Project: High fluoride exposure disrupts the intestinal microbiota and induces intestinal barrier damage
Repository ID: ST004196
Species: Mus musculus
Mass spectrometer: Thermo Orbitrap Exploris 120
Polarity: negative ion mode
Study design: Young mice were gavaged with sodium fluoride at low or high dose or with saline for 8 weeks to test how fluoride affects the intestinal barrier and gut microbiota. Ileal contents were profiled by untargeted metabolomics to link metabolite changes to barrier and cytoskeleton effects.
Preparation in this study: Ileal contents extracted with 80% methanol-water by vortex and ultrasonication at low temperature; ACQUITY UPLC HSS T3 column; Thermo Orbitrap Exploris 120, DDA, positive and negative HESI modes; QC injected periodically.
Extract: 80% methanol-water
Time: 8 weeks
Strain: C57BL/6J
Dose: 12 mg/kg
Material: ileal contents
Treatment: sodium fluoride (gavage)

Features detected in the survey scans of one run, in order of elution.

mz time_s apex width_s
245.043 38 1.6e6 2
327.086 38 1.0e6 2
410.012 38 9.1e5 1
377.084 38 8.1e5 4
882.193 38 8.0e5 2
385.102 38 6.4e5 3
376.032 38 5.5e5 2
411.074 38 5.4e5 3
381.063 38 5.4e5 1
167.022 38 4.9e5 1
198.007 38 4.9e5 3
400.046 38 4.5e5 2
234.044 38 3.9e5 12
358.091 38 1.4e6 3
757.178 38 1.2e6 3
263.083 38 1.1e6 3
284.044 38 1.1e6 4
229.012 38 1.0e6 3
361.091 38 9.0e5 4
471.980 38 5.8e5 3
247.040 38 5.8e5 1
275.054 38 4.5e5 2
213.017 38 3.9e5 5
904.174 38 3.9e5 1
285.112 38 3.8e5 1
274.104 38 2.9e6 2
204.004 38 2.3e6 12
399.118 38 2.2e6 2
630.120 38 1.9e6 2
328.081 38 1.7e6 2
260.088 38 1.4e6 3
136.007 38 1.4e6 4
527.087 38 1.3e6 1
580.163 38 1.3e6 3
452.118 38 9.3e5 2
206.001 38 8.9e5 5
669.202 38 8.9e5 4
274.050 38 8.8e5 3
324.093 38 8.7e5 5
652.102 38 8.1e5 1
241.011 38 7.7e5 8
339.140 38 6.9e5 2
779.160 38 6.5e5 3
252.054 38 6.3e5 2
380.090 38 5.9e5 1
422.177 38 5.4e5 1
366.026 38 4.7e5 4
565.021 38 4.5e5 3
505.105 39 3.1e6 2
183.963 39 3.0e6 5
272.054 39 2.8e6 3
575.012 39 1.7e6 2
654.145 39 1.3e6 3
140.986 39 1.1e6 4
580.109 39 1.0e6 2
166.038 39 9.5e5 2
683.142 39 9.0e5 3
675.083 39 8.3e5 3
378.064 39 7.4e5 4
596.994 39 7.2e5 3
449.107 39 6.9e5 4
80.965 39 6.3e5 5
113.024 39 5.3e5 6
158.846 39 4.6e5 6
258.028 39 4.5e5 6
169.993 39 4.5e5 4
203.014 39 4.3e5 4
199.019 39 4.2e5 3
204.070 39 4.1e5 1
742.217 39 4.0e5 2
515.172 39 1.8e6 3
130.062 39 1.1e6 2
310.077 39 1.0e6 3
550.068 39 8.3e5 3
551.139 39 8.2e5 3
298.069 39 8.1e5 2
581.067 39 7.7e5 1
416.140 39 6.5e5 3
434.096 39 6.3e5 3
577.008 39 4.4e5 2
808.156 39 4.4e5 1
271.987 39 4.3e5 3
472.002 39 3.9e5 3
135.030 39 2.7e6 2
356.119 39 2.5e6 2
414.124 39 2.2e6 3
558.127 39 2.0e6 2
200.968 39 1.4e6 4
449.997 39 1.4e6 3
289.069 39 1.1e6 3
691.240 39 1.0e6 2
258.038 39 9.4e5 4
317.064 39 7.6e5 4
362.075 39 4.9e5 3
634.161 39 4.5e5 2
136.863 39 4.2e5 4
529.187 39 2.5e6 3
164.836 39 2.2e6 17
220.082 39 2.1e6 4
157.036 39 2.0e6 3
477.149 39 2.0e6 2
324.983 39 1.9e6 3
455.094 39 1.8e6 3
565.108 39 1.8e6 3
421.058 39 1.8e6 3
196.811 39 1.6e6 6
112.955 39 1.3e6 4
221.974 39 1.3e6 3
447.035 39 1.3e6 3
132.868 39 1.2e6 4
302.034 39 9.7e5 8
395.177 39 9.3e5 2
282.051 39 8.6e5 1
201.016 39 7.8e5 4
368.946 39 7.4e5 4
617.203 39 7.2e5 3
595.125 39 6.9e5 2
683.180 39 6.4e5 3
334.045 39 6.2e5 3
414.081 39 6.1e5 2
477.102 39 5.6e5 3
254.043 39 5.6e5 3
479.145 39 5.6e5 2
525.959 39 5.2e5 2
639.200 39 4.6e5 3
348.075 39 3.7e5 3
509.074 40 2.9e6 3
403.055 40 1.6e6 2
122.975 40 1.4e6 4
476.070 40 1.2e6 3
478.066 40 1.1e6 3
412.108 40 1.0e6 2
470.111 40 1.0e6 3
131.035 40 7.3e5 3
508.132 40 6.3e5 3
348.960 40 5.4e5 4
293.081 40 5.1e5 2
146.042 40 4.5e5 3
471.068 40 4.2e5 2
318.049 40 2.7e6 4
259.012 40 2.6e6 7
521.128 40 1.6e6 2
371.112 40 1.5e6 1
191.019 40 1.4e6 4
462.091 40 1.1e6 8
492.093 40 1.0e6 2
270.065 40 1.0e6 2
134.865 40 1.0e6 3
480.102 40 9.6e5 3
197.022 40 9.6e5 4
406.065 40 9.3e5 4
217.979 40 8.5e5 4
330.095 40 7.6e5 2
129.019 40 7.5e5 6
197.012 40 6.4e5 3
267.072 40 6.1e5 2
368.053 40 6.1e5 3
250.005 40 5.9e5 4
376.091 40 5.6e5 3
405.052 40 5.3e5 1
389.086 40 5.0e5 3
276.119 40 4.0e5 1
493.962 40 3.9e5 3
419.028 40 3.9e5 3
428.143 40 2.8e6 2
207.836 40 2.3e6 8
326.108 40 2.1e6 2
400.945 40 1.7e6 4
366.056 40 1.7e6 3
325.034 40 1.6e6 8
275.037 40 7.6e5 1
609.144 40 6.3e5 2
531.056 40 5.3e5 2
191.986 40 4.1e5 4
82.972 41 2.1e6 6
257.927 41 1.4e6 3
149.045 41 1.3e6 5
459.139 41 1.1e6 1
150.023 41 1.1e6 2
501.015 41 1.1e6 3
316.014 41 8.1e5 3
422.927 41 7.1e5 5
78.919 41 6.7e5 7
362.939 41 5.7e5 3
463.009 41 3.9e5 3
176.917 41 3.9e5 5
194.988 41 3.8e5 4
400.145 41 1.0e6 1
309.039 41 1.0e6 3
269.075 41 9.7e5 1
304.115 41 8.6e5 1
387.107 41 8.6e5 2
209.833 41 8.0e5 5
80.917 41 7.5e5 6
297.936 41 5.2e5 5
183.006 41 4.3e5 3
373.971 41 3.9e5 6
368.972 41 3.9e5 3
166.018 41 1.1e6 3
314.917 41 9.4e5 2
